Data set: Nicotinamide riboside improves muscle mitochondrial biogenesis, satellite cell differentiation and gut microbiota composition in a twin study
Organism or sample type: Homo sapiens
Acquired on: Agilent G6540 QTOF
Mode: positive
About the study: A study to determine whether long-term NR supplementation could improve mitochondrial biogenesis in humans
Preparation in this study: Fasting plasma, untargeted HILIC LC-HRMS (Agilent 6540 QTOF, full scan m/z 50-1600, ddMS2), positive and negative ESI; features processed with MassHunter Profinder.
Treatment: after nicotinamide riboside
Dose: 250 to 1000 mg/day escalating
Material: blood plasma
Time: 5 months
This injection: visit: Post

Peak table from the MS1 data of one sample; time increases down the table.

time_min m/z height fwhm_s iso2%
7.21 223.217 4.2e2 13 -
7.21 74.096 3.9e2 9 -
7.22 193.976 4.1e2 4 -
7.23 237.231 7.0e2 7 -
7.23 114.055 5.0e2 10 -
7.23 586.458 4.7e2 11 -
7.23 257.225 3.9e2 4 -
7.23 256.173 3.7e2 10 -
7.24 377.327 5.6e2 15 -
7.24 165.111 5.2e2 12 -
7.24 289.293 4.1e2 4 -
7.25 566.568 3.8e2 5 -
7.25 428.334 3.6e2 12 -
7.26 114.091 5.8e2 20 -
7.26 284.331 4.1e2 18 -
7.26 295.213 3.6e2 20 -
7.27 300.201 5.1e2 9 -
7.27 316.322 5.0e2 6 -
7.27 210.162 4.9e2 4 -
7.27 409.372 4.7e2 10 -
7.27 302.304 4.7e2 13 -
7.27 125.070 3.9e2 16 -
7.27 179.126 3.5e2 6 -
7.28 308.290 5.9e2 9 -
7.28 437.345 5.2e2 27 -
7.28 285.300 4.8e2 10 -
7.28 323.930 4.6e2 6 -
7.29 381.337 5.3e2 4 -
7.29 156.113 5.2e2 6 -
7.29 220.132 3.6e2 5 -
7.30 538.535 6.1e2 18 -
7.30 214.916 5.0e2 14 -
7.30 378.322 4.5e2 12 -
7.30 322.281 4.0e2 6 -
7.31 227.171 7.4e2 4 -
7.31 193.973 4.0e2 4 -
7.31 333.301 3.6e2 18 -
7.32 428.341 4.7e2 10 -
7.32 300.289 4.6e2 12 -
7.33 325.201 6.5e2 7 -
7.33 125.070 5.4e2 6 -
7.33 135.067 4.0e2 5 -
7.33 103.050 3.5e2 12 -
7.34 214.919 4.5e2 7 -
7.34 139.049 4.1e2 13 -
7.34 615.487 4.1e2 52 -
7.34 122.054 3.6e2 4 -
7.35 395.356 7.0e2 21 -
7.35 314.341 5.6e2 6 -
7.36 313.365 5.6e2 8 -
7.36 388.254 4.3e2 6 -
7.36 141.102 3.4e2 9 -
7.37 261.889 5.8e2 22 -
7.37 237.169 4.4e2 15 -
7.37 166.123 4.4e2 10 -
7.37 174.954 4.2e2 11 -
7.37 516.389 3.9e2 6 -
7.37 391.343 3.8e2 7 -
7.38 97.968 6.9e2 11 -
7.38 407.819 5.5e2 4 -
7.38 196.125 4.1e2 11 -
7.38 755.619 3.8e2 9 -
7.39 709.513 3.4e2 20 -
7.40 226.158 6.8e2 10 -
7.40 246.862 6.5e2 9 -
7.40 437.352 4.0e2 4 -
7.41 230.890 7.7e2 12 -
7.41 243.288 6.6e2 10 -
7.41 298.877 4.1e2 15 -
7.41 285.891 3.5e2 7 -
7.42 417.846 6.4e2 15 -
7.42 571.460 4.7e2 10 -
7.42 416.208 4.4e2 4 -
7.43 114.055 5.9e2 6 -
7.43 312.325 5.2e2 11 -
7.44 302.915 5.4e2 21 -
7.44 181.990 5.1e2 9 -
7.44 707.490 4.5e2 47 -
7.44 170.128 3.5e2 4 -
7.45 229.198 4.3e2 9 -
7.45 169.085 3.7e2 4 -
7.45 352.309 3.5e2 4 -
7.46 145.076 4.3e2 20 -
7.46 150.111 3.8e2 7 -
7.47 413.266 4.7e2 17 -
7.47 497.425 4.5e2 12 -
7.47 396.336 3.9e2 8 -
7.47 195.184 3.6e2 8 -
7.49 214.252 4.7e2 15 -
7.49 133.075 4.2e2 6 -
7.49 289.293 3.9e2 13 -
7.49 318.885 3.6e2 12 -
7.50 504.267 4.4e2 7 -
7.50 300.290 3.9e2 13 -
7.50 644.496 3.7e2 5 -
7.51 425.368 5.2e2 15 -
7.51 377.330 5.0e2 4 -
7.51 140.960 4.2e2 5 -
7.52 74.096 5.7e2 2 -
7.52 180.990 5.4e2 12 -
7.52 181.988 3.5e2 10 -
7.52 142.959 3.4e2 4 -
7.53 195.149 4.0e2 5 -
7.54 384.402 4.6e2 20 -
7.54 122.056 4.5e2 5 -
7.55 708.507 6.8e2 24 -
7.55 237.231 6.2e2 9 -
7.55 615.484 4.7e2 12 -
7.55 516.389 4.7e2 6 -
7.56 513.419 5.9e2 13 -
7.56 111.092 4.6e2 4 -
7.56 402.358 3.9e2 6 -
7.56 282.276 3.6e2 6 -
7.57 152.037 6.2e2 13 -
7.57 223.989 4.6e2 5 -
7.57 157.134 4.2e2 14 -
7.58 786.599 7.4e2 19 -
7.58 101.060 4.0e2 7 -
7.58 460.239 3.8e2 5 -
7.59 600.468 7.4e2 14 -
7.59 178.123 7.3e2 5 -
7.59 153.032 5.4e2 7 -
7.59 322.284 5.4e2 9 -
7.59 374.359 4.9e2 4 -
7.59 239.968 4.1e2 6 -
7.59 270.964 3.8e2 6 -
7.61 557.445 3.6e2 5 -
7.61 210.165 3.4e2 6 -
7.62 359.895 4.3e2 6 -
7.62 628.499 4.2e2 18 -
7.62 244.264 4.1e2 4 -
7.62 396.331 3.9e2 7 -
7.62 428.340 3.4e2 8 -
7.63 110.009 7.6e2 11 -
7.63 97.968 6.4e2 6 -
7.63 425.365 5.3e2 9 -
7.63 166.123 5.2e2 6 -
7.63 586.461 4.4e2 12 -
7.63 675.671 3.5e2 8 -
7.63 322.292 3.5e2 9 -
7.64 133.074 5.0e2 7 -
7.64 662.500 4.7e2 46 -
7.64 246.860 3.4e2 6 -
7.65 184.145 3.9e2 6 -
7.66 225.134 5.8e2 4 -
7.66 344.229 4.6e2 8 -
7.66 298.877 3.9e2 16 -
7.67 225.130 5.6e2 19 -
7.69 316.322 7.7e2 6 -
7.69 256.262 6.4e2 7 -
7.69 363.312 4.1e2 5 -
7.69 375.870 3.9e2 15 -
7.69 391.342 3.8e2 4 -
7.69 135.043 3.6e2 5 -
7.70 199.135 6.2e2 5 -
7.70 760.580 3.5e2 8 -
7.71 195.185 7.7e2 10 -
7.71 308.293 6.6e2 30 -
7.71 266.220 5.2e2 8 -
7.71 237.170 5.1e2 16 -
7.71 351.328 4.2e2 8 -
7.71 122.053 3.7e2 4 -
7.71 419.318 3.4e2 6 -
7.72 572.453 4.4e2 7 -
7.73 212.144 7.7e2 50 -
7.73 208.132 6.3e2 6 -
7.73 174.953 5.8e2 5 -
7.73 359.372 4.7e2 16 -
7.73 615.487 3.9e2 5 -
7.73 302.303 3.8e2 13 -
7.73 114.057 3.7e2 7 -
7.74 504.262 4.3e2 8 -
7.74 409.368 4.2e2 12 -
7.74 155.115 3.6e2 4 -
7.75 336.323 7.0e2 12 -
7.75 261.888 5.5e2 7 -
7.75 325.201 5.1e2 16 -
7.75 243.288 3.9e2 12 -
7.75 469.393 3.8e2 17 -
7.76 754.623 4.9e2 8 -
7.76 425.371 4.1e2 2 -
7.76 223.115 4.0e2 6 -
7.76 79.990 3.5e2 4 -
7.76 333.298 3.5e2 7 -
7.77 180.990 4.2e2 16 -
7.77 548.495 3.8e2 7 -
7.77 123.055 3.6e2 6 -
7.77 168.015 3.5e2 6 -
7.78 313.366 6.2e2 38 -
7.78 339.904 4.5e2 16 -
7.79 384.405 4.2e2 4 -
7.79 497.424 3.6e2 6 -
7.80 309.224 3.9e2 10 -
7.81 251.187 7.4e2 12 -
7.81 165.111 4.7e2 15 -
7.81 374.367 3.8e2 5 -
7.82 237.233 6.9e2 13 -
7.82 314.341 5.4e2 4 -
7.82 385.351 4.2e2 10 -
7.82 104.959 3.7e2 7 -
7.84 428.336 4.8e2 28 -
7.84 709.516 4.3e2 12 -
7.84 300.290 4.1e2 7 -
7.84 211.169 3.7e2 7 -
7.84 114.055 3.4e2 7 -
7.84 243.136 3.4e2 6 -
7.85 266.224 4.2e2 2 -
7.85 120.982 4.0e2 3 -
7.85 137.070 3.4e2 11 -
7.86 284.331 7.1e2 4 -
7.86 322.284 6.8e2 7 -
7.86 327.076 4.0e2 7 -
7.87 377.328 4.4e2 9 -
7.87 181.169 4.1e2 8 -
7.87 193.973 3.5e2 6 -
7.88 174.954 4.4e2 7 -
7.89 374.362 5.2e2 9 -
7.90 244.191 7.3e2 4 -
7.90 378.326 4.7e2 4 -
7.90 122.053 4.6e2 8 -
7.90 356.075 4.4e2 6 -
7.90 285.298 3.7e2 4 -
7.91 437.347 6.8e2 4 -
7.91 184.985 6.8e2 7 -
7.91 235.001 6.4e2 5 -
7.91 336.317 5.7e2 7 -
7.91 256.174 5.5e2 18 -
7.92 226.159 7.0e2 17 -
7.92 513.419 4.2e2 9 -
7.93 369.384 5.4e2 10 -
7.93 334.871 5.2e2 7 -
7.93 272.232 4.5e2 6 -
7.93 563.463 4.2e2 5 -
7.94 542.795 5.1e2 2 -
7.94 386.836 4.6e2 4 -
7.94 452.855 4.2e2 4 -
7.94 675.673 4.0e2 23 -
7.94 407.827 4.0e2 6 -
7.95 366.910 7.3e2 2 -
7.95 484.803 4.7e2 2 -
7.95 229.199 3.6e2 3 -
7.95 516.393 3.5e2 14 -
7.95 755.625 3.4e2 16 -
7.96 203.065 6.7e2 10 -
7.96 384.402 6.6e2 19 -
7.96 395.356 6.4e2 27 -
7.96 708.503 4.6e2 7 -
7.96 372.187 4.5e2 9 -
7.96 251.915 4.3e2 2 -
7.96 351.328 4.0e2 4 -
7.96 416.213 3.9e2 24 -
7.96 123.054 3.4e2 4 -
7.97 243.287 6.1e2 10 -
7.97 316.320 5.3e2 4 -
7.97 174.126 4.0e2 5 -
7.97 136.921 3.8e2 4 -
7.97 782.642 3.7e2 6 -
7.98 271.918 7.3e2 3 -
7.98 214.253 4.1e2 11 -
7.99 266.221 5.8e2 9 -
7.99 428.380 3.8e2 3 -
7.99 396.328 3.6e2 5 -
8.00 237.233 6.4e2 20 -
8.00 287.889 4.5e2 8 -
8.00 193.973 4.2e2 4 -
8.01 227.172 5.7e2 8 -
8.01 181.135 3.8e2 9 -
8.01 429.404 3.6e2 6 -
8.02 109.076 6.8e2 5 -
8.02 787.605 4.6e2 54 -
8.02 178.122 3.6e2 12 -
8.02 97.969 3.4e2 7 -
8.02 145.076 3.4e2 12 -
8.04 437.347 4.5e2 7 -
8.05 336.322 4.6e2 8 -
8.05 380.931 3.7e2 7 -
8.06 336.314 6.1e2 8 -
8.06 157.133 3.6e2 3 -
8.07 279.160 7.0e2 9 -
8.07 172.955 6.4e2 7 -
8.07 483.410 5.0e2 4 -
8.07 112.039 3.4e2 3 -
8.08 226.182 5.2e2 7 -
8.08 298.877 3.9e2 4 -
8.09 314.341 3.4e2 10 -
8.10 614.487 7.0e2 16 -
8.10 322.286 5.3e2 20 -
8.10 165.114 3.8e2 7 -
8.10 237.170 3.5e2 6 -
8.11 226.157 4.3e2 6 -
8.11 184.144 3.9e2 12 -
8.11 339.903 3.6e2 8 -
8.11 259.938 3.5e2 4 -
8.12 395.354 5.8e2 2 -
8.12 178.123 5.5e2 4 -
8.12 483.406 4.6e2 7 -
8.12 469.396 3.6e2 4 -
8.13 323.930 7.3e2 16 -
8.13 225.132 5.7e2 40 -
8.13 312.325 5.4e2 6 -
8.13 438.806 4.7e2 11 -
8.13 490.807 4.1e2 5 -
8.14 474.835 6.9e2 4 -
8.14 300.201 5.9e2 12 -
8.14 578.793 4.3e2 16 -
8.14 325.201 3.7e2 4 -
8.14 489.860 3.7e2 5 -
8.15 375.876 6.2e2 23 -
8.16 391.851 4.6e2 6 -
8.16 148.111 4.0e2 4 -
8.16 359.367 3.9e2 6 -
8.17 401.874 7.0e2 23 -
8.17 600.471 5.8e2 10 -
8.17 386.866 4.4e2 9 -
8.17 135.065 3.5e2 15 -
8.18 123.085 5.5e2 15 -
8.18 188.917 4.3e2 4 -
8.18 239.968 4.0e2 7 -
8.18 314.344 4.0e2 6 -
8.18 210.161 3.8e2 4 -
8.19 483.411 6.7e2 9 -
8.19 307.910 4.0e2 12 -
8.19 425.365 4.0e2 34 -
8.19 644.493 3.6e2 13 -
8.20 226.159 6.6e2 17 -
8.20 707.490 4.9e2 20 -
8.20 157.134 4.3e2 7 -
8.20 372.348 3.5e2 8 -
8.21 427.890 3.8e2 11 -
8.21 490.813 3.6e2 4 -
8.21 369.384 3.6e2 18 -
8.21 204.889 3.3e2 4 -
8.22 256.263 7.3e2 13 -
8.22 552.793 5.3e2 10 -
8.22 128.080 4.9e2 6 -
8.22 140.917 4.1e2 5 -
8.22 114.091 3.5e2 4 -
8.23 227.172 5.4e2 7 -
8.23 276.193 5.0e2 8 -
8.24 145.076 7.7e2 4 -
8.24 334.848 6.6e2 12 -
8.24 343.925 6.0e2 5 -
8.24 422.834 5.7e2 13 -
8.24 203.062 4.4e2 6 -
8.25 380.338 6.9e2 8 -
8.25 615.482 4.4e2 3 -
8.25 395.356 4.3e2 6 -
8.25 256.948 4.0e2 4 -
8.25 340.354 3.7e2 4 -
8.26 568.765 4.9e2 15 -
8.26 256.174 4.0e2 4 -
8.27 300.290 3.5e2 4 -
8.28 243.287 6.7e2 6 -
8.28 126.989 5.9e2 13 -
8.28 152.948 5.5e2 8 -
8.28 394.164 5.4e2 48 -
8.28 516.820 4.8e2 7 -
8.28 336.311 4.5e2 10 -
8.28 115.086 4.3e2 10 -
8.28 352.310 3.5e2 5 -
8.29 786.602 7.5e2 43 -
8.29 374.363 4.1e2 16 -
8.29 171.149 3.5e2 12 -
8.29 74.096 3.5e2 6 -
8.30 571.459 5.8e2 13 -
8.30 474.828 4.0e2 7 -
8.30 171.005 3.5e2 17 -
8.31 570.456 7.4e2 15 -
8.31 284.330 6.9e2 7 -
8.31 658.509 4.3e2 35 -
8.32 123.084 7.2e2 6 -
8.32 166.120 4.5e2 3 -
8.33 239.148 6.3e2 15 -
8.33 302.303 3.8e2 9 -
8.34 439.382 5.4e2 56 -
8.34 112.039 5.0e2 15 -
8.34 416.216 4.1e2 9 -
8.34 302.913 3.7e2 6 -
8.34 104.958 3.7e2 4 -
8.34 794.652 3.4e2 14 -
8.36 251.186 6.1e2 13 -
8.36 103.050 5.5e2 14 -
8.36 344.228 3.7e2 18 -
8.37 380.337 5.8e2 22 -
8.37 245.915 5.1e2 22 -
8.37 430.387 3.9e2 10 -
8.38 122.054 4.6e2 9 -
8.38 359.371 3.8e2 8 -
8.38 395.353 3.8e2 8 -
8.39 628.502 4.4e2 7 -
8.40 214.253 5.7e2 13 -
8.40 272.232 5.1e2 6 -
8.40 126.988 3.8e2 5 -
8.40 162.127 3.6e2 5 -
8.40 438.803 3.4e2 5 -
8.41 490.810 4.2e2 10 -
8.42 322.283 4.5e2 11 -
8.42 377.329 3.5e2 8 -
8.43 166.121 6.6e2 3 -
8.43 256.175 4.7e2 6 -
